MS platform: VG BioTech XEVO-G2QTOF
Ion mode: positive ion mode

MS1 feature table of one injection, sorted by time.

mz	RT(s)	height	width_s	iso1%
465.378	654	6.8e2	1	-
599.424	654	3.8e2	0	-
279.228	654	3.7e2	1	-
445.115	654	3.6e2	0	-
503.333	654	5.9e2	3	-
421.346	654	4.6e2	1	-
265.252	654	4.5e2	3	-
607.239	654	3.6e2	3	-
421.354	654	6.3e2	4	-
598.639	654	1.0e3	1	-
547.360	654	5.6e2	3	-
333.296	654	4.7e2	1	-
614.473	654	3.7e2	2	-
263.241	654	5.1e2	3	-
526.427	654	4.9e2	3	-
607.266	654	4.8e2	2	-
438.374	654	4.1e2	3	-
255.235	654	6.2e2	2	-
623.291	654	5.4e2	2	-
679.441	656	5.2e2	2	-
482.405	656	5.2e2	4	-
381.235	656	3.8e2	2	-
249.258	656	6.7e2	3	-
153.128	656	4.6e2	2	-
627.664	656	9.6e2	1	-
352.323	656	7.1e2	2	-
315.195	656	4.5e2	2	-
233.159	656	3.7e2	1	-
316.203	656	3.6e2	2	-
381.240	656	7.9e2	3	-
297.244	656	6.1e2	2	-
618.421	656	9.0e2	3	-
171.148	656	7.5e2	3	-
110.019	656	6.2e2	7	-
225.167	656	5.9e2	3	-
581.395	656	4.9e2	1	-
435.284	656	4.8e2	2	-
633.404	656	1.0e3	1	57
291.195	656	3.9e2	1	-
383.256	656	7.3e2	2	35
365.250	656	4.4e2	1	-
621.267	656	3.6e2	1	-
482.412	656	5.7e2	1	41
635.423	656	5.0e2	1	-
465.376	656	4.6e2	1	-
391.277	656	3.7e2	1	-
615.384	657	6.9e2	1	-
634.446	657	5.4e2	1	46
633.433	657	8.1e2	1	-
618.437	657	6.9e2	2	-
466.408	657	4.0e2	1	-
167.106	657	8.0e2	2	-
200.159	657	3.6e2	1	-
281.247	657	1.1e3	6	29
383.252	657	6.0e2	1	-
662.414	657	4.2e2	2	-
634.421	657	6.0e2	2	-
109.101	657	3.6e2	5	-
343.228	657	4.0e2	1	-
299.198	657	6.1e2	2	-
144.986	657	5.6e2	1	-
315.196	657	5.6e2	1	-
547.363	657	5.1e2	1	-
570.466	657	4.2e2	1	-
235.136	657	4.2e2	1	-
599.629	657	3.5e2	1	-
503.330	657	6.0e2	1	-
547.352	657	4.7e2	1	-
395.256	657	3.6e2	1	-
598.623	657	4.3e2	2	-
421.349	657	4.3e2	1	-
233.154	658	5.6e2	1	-
435.293	658	4.5e2	3	-
635.408	658	3.7e2	1	-
378.326	658	3.6e2	2	-
482.405	658	6.5e2	3	-
526.423	658	4.8e2	2	-
591.387	658	3.6e2	2	-
225.164	658	8.0e2	1	-
526.432	658	5.8e2	4	-
415.278	658	5.2e2	4	37
316.205	658	4.5e2	1	-
225.175	658	3.9e2	1	-
616.422	658	4.7e2	1	-
421.361	658	4.6e2	1	-
149.023	658	1.0e3	9	-
171.146	658	6.2e2	1	-
153.124	658	4.2e2	1	-
459.309	658	8.1e2	2	44
163.112	658	5.0e2	2	-
235.134	658	4.1e2	1	-
394.350	658	3.9e2	1	-
297.235	658	3.8e2	1	-
226.179	659	8.5e2	2	-
503.332	659	7.4e2	1	-
415.284	659	5.4e2	0	-
421.352	659	6.3e2	2	-
616.405	659	5.8e2	2	-
124.086	659	4.6e2	1	-
333.300	659	3.6e2	1	-
338.343	659	5.8e2	1	-
282.249	659	4.1e2	1	-
371.256	659	3.8e2	3	-
459.306	659	7.2e2	1	-
415.281	659	5.9e2	1	-
438.378	659	5.8e2	3	-
179.070	659	3.9e2	1	-
333.295	659	4.0e2	3	-
207.159	659	3.8e2	1	-
637.315	659	3.8e2	1	-
153.129	660	4.1e2	1	-
268.275	660	6.3e2	1	-
112.018	660	4.4e2	3	-
381.241	660	5.7e2	2	-
794.261	660	9.9e2	1	-
181.120	660	8.1e2	1	-
710.206	660	7.3e2	3	-
268.080	660	3.7e2	2	-
731.139	661	7.1e2	2	-
226.174	661	5.1e2	1	-
752.216	661	4.9e2	1	-
738.245	661	4.8e2	1	40
763.231	661	4.6e2	1	-
297.243	661	4.4e2	3	-
710.219	661	6.1e2	2	-
377.323	661	5.9e2	1	-
599.408	661	5.1e2	2	-
693.181	661	1.0e3	2	41
752.232	661	4.3e2	1	-
381.246	661	4.1e2	1	-
153.132	661	4.2e2	1	-
279.235	661	4.1e2	1	-
778.244	661	5.5e2	1	-
711.211	661	4.7e2	1	-
255.233	662	4.0e2	2	-
240.157	662	5.0e2	2	-
615.411	662	4.2e2	1	-
181.123	662	7.3e2	1	-
235.186	662	3.6e2	1	-
526.441	662	3.6e2	1	32
295.225	662	3.5e2	2	-
158.118	662	5.6e2	5	-
153.138	662	4.2e2	1	-
377.327	662	5.4e2	3	-
200.164	662	5.0e2	1	-
268.270	662	3.9e2	1	-
226.180	662	8.5e2	3	-
570.449	662	3.7e2	1	-
503.343	662	3.5e2	1	-
381.242	663	3.6e2	1	-
124.087	663	3.9e2	3	-
563.192	663	3.7e2	2	-
279.231	663	4.9e2	6	-
255.238	663	3.9e2	1	-
609.284	663	8.0e2	1	-
621.272	663	6.4e2	2	-
171.149	663	8.4e2	8	-
609.268	663	7.9e2	2	29
270.283	663	4.3e2	0	-
611.319	664	3.8e2	1	-
354.408	664	3.8e2	6	-
225.170	664	1.0e3	1	-
616.412	664	3.7e2	1	-
207.161	664	4.0e2	2	-
356.350	664	4.7e2	1	-
257.265	664	9.4e2	1	-
240.160	664	7.9e2	4	-
354.412	664	4.7e2	2	-
200.163	664	4.7e2	2	-
187.127	664	4.3e2	1	-
202.181	664	3.6e2	3	-
525.227	665	5.2e2	3	-
609.284	665	4.7e2	1	-
198.150	665	4.4e2	1	-
226.182	665	8.6e2	1	-
170.095	665	3.8e2	2	-
284.268	665	3.8e2	1	-
271.280	665	5.7e2	1	-
660.234	665	7.3e2	2	47
637.259	666	4.4e2	1	-
669.270	666	4.0e2	0	-
624.269	666	5.8e2	1	-
200.163	666	6.7e2	1	-
1280.506	666	5.0e2	2	-
653.262	666	5.5e2	1	53
184.132	666	4.0e2	1	-
200.166	666	5.9e2	4	-
1243.576	666	8.9e2	1	-
660.246	666	4.6e2	1	63
202.181	666	4.5e2	2	-
1244.523	666	4.3e2	1	-
1279.475	667	3.5e2	1	-
1240.528	667	8.2e2	2	-
637.270	667	4.5e2	0	-
235.180	667	4.5e2	2	-
660.222	667	7.0e2	2	-
270.274	667	5.5e2	1	-
653.253	667	3.7e2	1	-
247.244	667	4.4e2	1	-
354.410	667	3.8e2	1	-
624.277	667	8.4e2	1	-
1279.494	667	6.6e2	2	-
170.093	667	3.8e2	3	-
158.117	667	6.6e2	1	-
153.137	667	6.1e2	3	-
254.157	668	4.2e2	1	-
609.274	668	1.1e3	2	42
245.113	668	5.5e2	2	-
207.160	668	6.8e2	5	-
295.223	668	3.6e2	2	-
338.342	668	6.0e2	2	-
245.117	668	4.7e2	1	-
1241.510	668	3.6e2	1	-
270.281	669	3.7e2	1	-
599.408	669	4.0e2	1	-
153.132	669	3.6e2	1	-
202.183	669	4.4e2	2	-
240.159	669	8.8e2	4	-
623.301	669	4.6e2	1	-
624.279	669	4.2e2	1	-
599.423	670	3.7e2	1	-
124.089	670	3.6e2	3	-
283.262	670	4.0e2	2	-
184.131	670	3.5e2	3	-
153.139	670	7.7e2	2	-
354.410	670	6.6e2	4	21
632.235	671	4.9e2	1	-
608.265	671	4.0e2	1	-
281.249	671	4.4e2	2	19
641.263	671	1.0e3	2	27
1185.547	671	9.8e2	2	-
240.158	671	9.4e2	2	-
625.267	671	7.2e2	2	34
1186.534	671	5.2e2	1	-
236.150	671	3.6e2	1	-
591.255	671	5.9e2	2	-
657.265	671	5.7e2	1	34
1186.561	671	8.2e2	1	-
649.434	671	4.1e2	1	-
609.278	671	6.5e2	4	-
657.249	671	4.4e2	1	-
1187.547	671	4.1e2	1	-
625.281	671	3.6e2	1	-
171.148	672	6.1e2	3	-
272.275	672	5.6e2	1	-
641.274	672	5.3e2	1	-
1185.587	672	3.7e2	1	-
657.264	672	5.5e2	1	-
623.281	672	4.4e2	1	-
638.262	672	3.8e2	1	-
609.263	672	3.6e2	1	-
130.155	672	3.9e2	1	-
198.150	672	4.5e2	1	-
637.269	673	9.1e2	1	-
124.087	673	4.7e2	2	-
649.423	673	4.2e2	1	-
354.411	673	4.4e2	1	-
254.155	673	3.6e2	5	-
272.274	673	5.7e2	1	-
202.182	673	5.7e2	2	-
181.123	673	6.4e2	2	-
599.420	673	5.4e2	1	-
622.273	673	5.1e2	2	-
600.416	673	4.1e2	1	41
299.201	674	5.1e2	1	51
473.321	674	4.7e2	0	-
104.108	674	7.7e2	1	-
200.165	674	7.0e2	7	-
281.246	674	3.7e2	2	-
146.980	674	9.6e2	17	-
661.411	674	5.4e2	1	-
198.149	674	4.6e2	3	-
599.408	674	7.7e2	2	-
142.096	674	4.1e2	2	-
207.161	674	5.7e2	5	-
170.096	674	4.0e2	2	-
235.178	674	5.2e2	2	-
112.086	675	4.4e2	4	-
245.116	675	5.9e2	2	-
299.200	675	3.7e2	1	-
240.160	675	1.0e3	9	-
200.166	675	7.1e2	1	-
251.184	675	4.0e2	1	-
240.158	675	8.4e2	1	-
171.148	676	6.6e2	2	-
171.151	676	6.2e2	2	-
242.283	676	3.6e2	1	-
525.226	676	7.2e2	3	26
339.344	676	4.9e2	1	-
354.410	676	5.3e2	4	-
200.165	677	8.0e2	3	-
245.113	677	5.1e2	1	-
184.134	677	4.4e2	9	-
236.143	677	3.7e2	3	-
594.283	677	6.7e2	1	-
104.107	678	9.4e2	12	-
339.347	678	8.5e2	2	-
149.024	678	3.6e2	0	-
245.116	678	7.0e2	3	-
423.307	678	3.6e2	2	-
202.182	678	3.6e2	1	-
599.413	678	6.6e2	0	55
171.149	678	6.1e2	7	-
143.127	678	4.4e2	2	-
111.021	678	3.8e2	2	-
130.159	678	6.0e2	2	-
289.144	678	5.0e2	1	-
599.423	678	4.9e2	2	-
339.345	678	7.2e2	0	-
181.124	678	4.3e2	2	-
184.134	678	4.9e2	5	-
299.196	678	3.8e2	2	-
661.420	678	3.8e2	1	-
600.428	678	3.7e2	1	-
599.402	679	4.9e2	1	-
153.138	679	6.3e2	6	-
184.130	679	4.5e2	1	-
339.350	679	6.4e2	1	-
112.088	679	5.5e2	2	-
384.355	679	5.0e2	1	-
594.275	679	3.9e2	2	-
354.404	680	3.9e2	2	-
422.293	680	3.8e2	1	-
621.278	680	4.4e2	4	-
289.137	680	4.0e2	1	-
200.163	680	6.4e2	1	-
226.179	680	9.7e2	1	-
202.180	680	5.4e2	3	-
526.235	680	4.5e2	1	-
354.411	680	4.3e2	3	30
207.160	681	3.8e2	2	-
593.265	681	5.8e2	1	-
339.344	681	4.7e2	2	-
367.287	681	4.6e2	1	-
112.088	681	4.0e2	3	-
200.130	681	3.6e2	1	-
200.165	681	5.8e2	3	-
146.984	681	4.2e2	1	-
621.269	681	6.7e2	3	-
143.126	681	4.9e2	2	-
299.202	681	4.1e2	1	-
254.155	682	5.6e2	1	-
349.179	682	4.2e2	1	-
367.284	682	4.9e2	1	38
146.978	682	5.6e2	1	-
240.160	682	9.4e2	2	-
289.140	682	5.3e2	1	-
146.980	682	6.2e2	4	-
202.178	682	4.4e2	2	-
235.178	683	4.1e2	1	-
236.144	683	3.5e2	2	-
623.280	683	8.3e2	1	-
354.411	683	5.2e2	2	-
153.141	684	5.5e2	1	-
202.181	684	4.8e2	6	-
200.167	684	4.4e2	1	-
611.304	684	4.0e2	4	-
640.295	684	3.8e2	1	-
652.304	684	3.7e2	1	-
240.158	684	6.1e2	3	-
621.271	684	4.3e2	2	-
701.286	684	3.9e2	0	-
274.139	684	7.1e2	4	-
1216.589	684	6.6e2	2	-
240.163	684	5.1e2	2	-
104.110	684	3.7e2	1	-
671.271	684	4.2e2	1	50
608.235	684	6.0e2	2	-
1212.567	684	5.0e2	1	-
671.278	685	4.9e2	2	-
207.160	685	4.2e2	4	-
648.254	685	4.4e2	2	-
671.256	685	3.5e2	1	-
673.289	685	4.5e2	2	-
111.020	685	3.9e2	3	-
143.125	685	3.9e2	6	-
104.107	687	6.3e2	6	-
254.156	687	4.1e2	3	-
289.143	687	5.9e2	3	-
184.133	687	4.4e2	3	-
525.225	688	7.5e2	2	-
200.165	688	5.1e2	2	-
354.408	688	4.2e2	3	-
124.086	688	5.7e2	1	-
254.152	688	4.1e2	1	-
240.162	688	5.1e2	1	-
236.143	688	3.9e2	4	-
289.143	689	5.4e2	2	-
609.295	689	7.2e2	1	-
942.606	689	4.1e2	1	-
226.181	689	6.9e2	2	-
284.296	689	8.5e2	3	-
349.177	689	3.9e2	4	-
436.342	689	4.8e2	2	-
501.838	689	3.6e2	2	-
431.241	690	4.7e2	4	-
282.297	690	3.6e2	2	-
490.292	690	5.3e2	2	-
319.299	690	3.7e2	1	-
202.181	690	4.2e2	3	-
